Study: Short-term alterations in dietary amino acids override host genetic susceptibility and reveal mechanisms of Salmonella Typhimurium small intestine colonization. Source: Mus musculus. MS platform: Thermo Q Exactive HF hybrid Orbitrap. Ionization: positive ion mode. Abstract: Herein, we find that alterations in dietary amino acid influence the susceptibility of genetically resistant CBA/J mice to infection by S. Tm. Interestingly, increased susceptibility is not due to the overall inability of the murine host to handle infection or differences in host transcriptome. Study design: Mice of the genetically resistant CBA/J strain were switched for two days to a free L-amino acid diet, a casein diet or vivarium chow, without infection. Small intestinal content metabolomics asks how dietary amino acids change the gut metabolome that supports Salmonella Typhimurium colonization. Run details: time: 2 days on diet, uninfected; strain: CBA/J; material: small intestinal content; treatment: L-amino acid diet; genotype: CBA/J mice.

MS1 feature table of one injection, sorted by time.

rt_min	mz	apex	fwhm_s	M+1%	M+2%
1.29	306.1911	1.3e6	4	16	-
1.29	396.2229	1.3e6	5	14	-
1.29	448.2541	1.0e6	6	21	-
1.29	410.2383	9.2e5	11	-	-
1.29	393.2312	6.6e5	5	-	-
1.29	424.2176	6.2e5	6	-	-
1.29	195.1381	5.4e5	5	-	-
1.29	141.0911	5.3e5	11	-	-
1.29	404.2068	3.2e6	4	25	16
1.29	318.1912	3.2e6	5	16	-
1.29	350.3265	2.3e6	4	22	-
1.29	387.1801	2.1e6	4	25	-
1.29	380.2278	2.1e6	5	18	-
1.29	123.0804	1.6e6	12	-	-
1.29	432.2381	1.2e6	5	-	-
1.29	354.3366	1.1e6	4	27	-
1.29	113.0596	1.0e6	7	-	-
1.29	277.1799	9.3e5	4	21	-
1.29	464.2491	9.0e5	6	26	-
1.29	470.2597	8.7e5	4	-	-
1.29	209.1537	8.4e5	5	-	-
1.29	522.2910	7.6e5	7	28	-
1.29	333.2998	6.9e5	4	26	-
1.29	450.2334	6.5e5	6	31	-
1.29	372.3472	6.3e5	4	-	-
1.29	137.0962	5.6e5	10	-	-
1.29	374.2173	5.4e5	6	-	-
1.30	556.2965	1.4e6	4	24	-
1.30	540.3016	1.2e6	4	28	-
1.30	630.3334	6.0e5	5	31	-
1.30	336.3260	5.7e5	4	29	-
1.30	506.2962	5.4e5	7	-	-
1.30	392.2278	3.1e6	5	-	-
1.30	390.2121	7.0e5	8	-	-
1.30	614.3384	5.5e5	5	-	-
1.30	466.2648	2.4e6	5	23	-
1.30	454.2646	1.6e6	5	-	-
1.30	422.2384	9.1e5	6	26	-
1.30	599.2866	6.0e5	4	-	-
1.31	376.2329	9.0e5	7	18	-
1.31	364.2328	8.7e5	10	-	-
1.31	528.3016	7.8e5	6	36	-
1.31	348.2016	1.2e6	6	-	-
1.31	279.0934	8.0e5	3	-	-
1.31	438.2697	6.6e5	7	-	-
1.31	350.1809	6.1e5	8	-	-
1.31	524.3067	5.9e5	6	-	-
1.31	496.2751	5.4e5	8	-	-
1.31	101.0598	5.3e5	11	-	-
1.32	450.2697	1.1e6	6	21	-
1.32	211.1329	7.7e5	12	-	-
1.32	167.1068	5.6e5	7	-	-
1.32	628.1947	5.4e5	5	53	32
1.32	121.1012	5.3e5	10	-	-
1.32	274.1648	1.1e6	5	-	-
1.32	320.2067	7.5e5	7	-	-
1.32	262.1649	7.0e5	5	-	-
1.33	214.1802	1.2e6	6	-	-
1.34	272.2219	6.8e5	5	-	-
1.34	607.3491	2.5e6	4	36	-
1.34	605.3335	7.1e5	5	35	-
1.34	260.1493	9.4e5	5	-	-
1.35	227.2005	6.2e5	7	-	-
1.36	169.0860	1.5e6	7	11	-
1.36	320.1703	5.8e5	8	-	-
1.37	352.1964	7.3e5	7	17	-
1.37	255.1227	6.7e5	4	15	-
1.37	227.1835	1.9e6	4	7	-
1.37	563.2654	8.1e5	6	-	-
1.37	884.5431	5.9e5	5	53	21
1.37	391.2840	5.8e5	5	23	-
1.38	326.3780	1.5e6	4	26	-
1.38	171.1492	1.5e6	4	9	-
1.38	115.0753	8.0e5	11	-	-
1.38	288.2281	7.7e5	4	-	-
1.38	595.3494	2.3e6	5	37	8
1.38	278.1598	2.1e6	4	12	-
1.38	266.1726	1.6e6	4	14	-
1.38	289.2484	1.0e6	4	17	-
1.38	293.1494	9.9e5	4	-	-
1.38	438.2333	6.2e5	11	-	-
1.39	151.0966	2.2e6	4	7	-
1.39	364.1963	1.3e6	5	19	-
1.39	252.2169	1.3e6	4	-	-
1.39	615.3151	7.9e5	4	38	-
1.39	332.3310	1.1e6	4	26	-
1.39	133.0859	8.6e5	4	-	-
1.39	180.1019	7.6e5	4	-	-
1.40	290.1597	3.5e6	4	15	-
1.40	336.2015	1.8e6	5	19	-
1.40	89.0601	7.2e5	4	-	-
1.40	145.1224	5.8e5	4	-	-
1.40	292.1753	5.7e5	6	21	-
1.40	340.3572	6.7e5	4	22	-
1.40	304.2997	6.7e5	4	20	-
1.40	199.1693	6.3e5	9	16	-
1.41	212.1645	1.8e6	4	13	-
1.41	216.1959	1.1e6	4	14	-
1.41	230.1751	1.5e6	4	15	-
1.41	92.0372	8.0e5	45	-	-
1.41	309.2270	2.7e6	4	17	-
1.41	338.3415	1.8e6	6	-	-
1.41	326.2536	1.1e6	4	17	-
1.41	218.1388	6.3e5	5	-	-
1.42	183.1017	2.0e6	4	10	-
1.42	172.1332	6.6e5	6	-	-
1.43	342.3729	6.9e5	4	25	-
1.44	198.1490	1.6e6	4	12	-
1.44	441.2020	4.2e6	4	27	4
1.44	216.1595	9.7e5	4	13	-
1.45	361.3138	8.1e5	4	28	-
1.45	411.1913	1.2e6	4	28	-
1.46	655.2760	1.5e6	5	45	11
1.46	354.3365	2.8e6	4	24	-
1.47	295.2115	6.9e5	4	16	-
1.47	301.2122	2.7e6	4	-	-
1.47	278.1362	8.3e5	5	-	-
1.47	318.2791	7.6e5	3	23	-
1.47	300.1917	7.6e5	5	14	-
1.47	795.5548	6.9e5	5	44	-
1.48	362.3051	8.4e5	7	26	-
1.49	214.2530	9.6e5	3	14	-
1.49	184.1333	5.6e5	4	13	-
1.49	695.3072	5.3e5	4	44	-
1.50	217.1799	5.3e5	5	-	-
1.51	181.0261	5.9e5	3	-	-
1.51	467.3131	5.4e5	4	30	-
1.51	449.3023	5.3e5	4	-	-
1.51	237.1696	1.8e6	3	13	-
1.51	264.0535	1.0e6	3	9	-
1.51	320.2946	6.8e5	4	-	-
1.51	287.1964	6.8e5	4	19	-
1.52	193.1435	1.1e6	3	-	-
1.52	242.1386	6.1e5	7	-	-
1.52	130.1590	3.0e6	1	-	-
1.52	370.3313	2.8e6	4	24	-
1.53	426.3210	1.1e6	3	-	-
1.53	334.2739	1.0e6	4	-	-
1.53	421.2711	7.1e5	4	32	-
1.53	385.3462	6.2e5	4	37	-
1.53	491.2769	5.6e5	4	-	-
1.53	597.4190	3.5e6	4	-	-
1.53	548.3710	3.1e6	4	24	-
1.53	595.4033	2.2e6	4	-	-
1.53	612.4104	1.6e6	4	41	-
1.53	509.2874	1.6e6	4	-	-
1.53	605.3332	1.0e6	4	35	-
1.53	313.2734	8.3e5	4	-	-
1.53	429.3725	8.2e5	3	-	-
1.53	401.3410	7.8e5	3	-	-
1.53	641.4088	7.5e5	3	-	-
1.53	439.2817	7.0e5	4	-	-
1.53	348.2886	6.5e5	4	-	-
1.53	557.3616	6.3e5	3	-	-
1.54	348.2965	2.2e6	4	-	-
1.54	346.2922	1.0e6	4	-	-
1.54	411.2869	7.0e5	3	-	-
1.54	100.0758	2.7e6	1	15	-
1.54	598.4320	2.6e6	4	43	10
1.54	548.3251	2.5e6	3	32	13
1.54	439.3181	2.3e6	4	22	-
1.54	508.3397	1.8e6	4	35	-
1.54	184.0733	1.8e6	4	-	-
1.54	642.4214	1.8e6	3	39	-
1.54	246.1522	1.7e6	4	-	-
1.54	170.1175	1.7e6	4	-	-
1.54	498.3783	1.5e6	3	28	-
1.54	550.3870	1.2e6	4	38	-
1.54	640.4415	1.1e6	3	40	-
1.54	562.3404	1.0e6	4	41	-
1.54	188.1281	8.5e5	3	-	-
1.54	570.3272	7.8e5	3	-	-
1.54	591.3890	7.2e5	3	50	-
1.54	375.3293	6.2e5	4	-	-
1.54	570.3558	6.2e5	3	-	-
1.54	526.2925	5.4e5	4	-	-
1.55	485.2873	4.1e6	3	24	-
1.55	358.3676	3.9e6	3	20	-
1.55	546.3554	3.6e6	4	34	-
1.55	86.8232	3.2e6	4	-	-
1.55	542.3239	2.5e6	4	28	-
1.55	480.3083	2.4e6	4	-	-
1.55	372.3471	2.3e6	3	30	-
1.55	534.3456	1.6e6	3	35	-
1.55	626.4259	1.5e6	3	43	-
1.55	86.8240	1.5e6	4	-	-
1.55	467.2767	1.4e6	3	26	-
1.55	428.2100	1.3e6	4	28	-
1.55	546.3094	1.0e6	6	28	-
1.55	124.0828	1.0e6	4	-	-
1.55	111.0915	9.0e5	3	-	-
1.55	449.2659	8.8e5	4	-	-
1.55	165.0910	8.8e5	4	-	-
1.55	564.3201	8.2e5	3	-	-
1.55	591.3174	7.5e5	4	-	-
1.55	502.2924	7.4e5	2	-	-
1.55	436.3783	7.3e5	4	36	-
1.55	415.3569	7.0e5	3	25	-
1.55	579.3900	6.3e5	3	-	-
1.55	87.0740	5.6e5	4	-	-
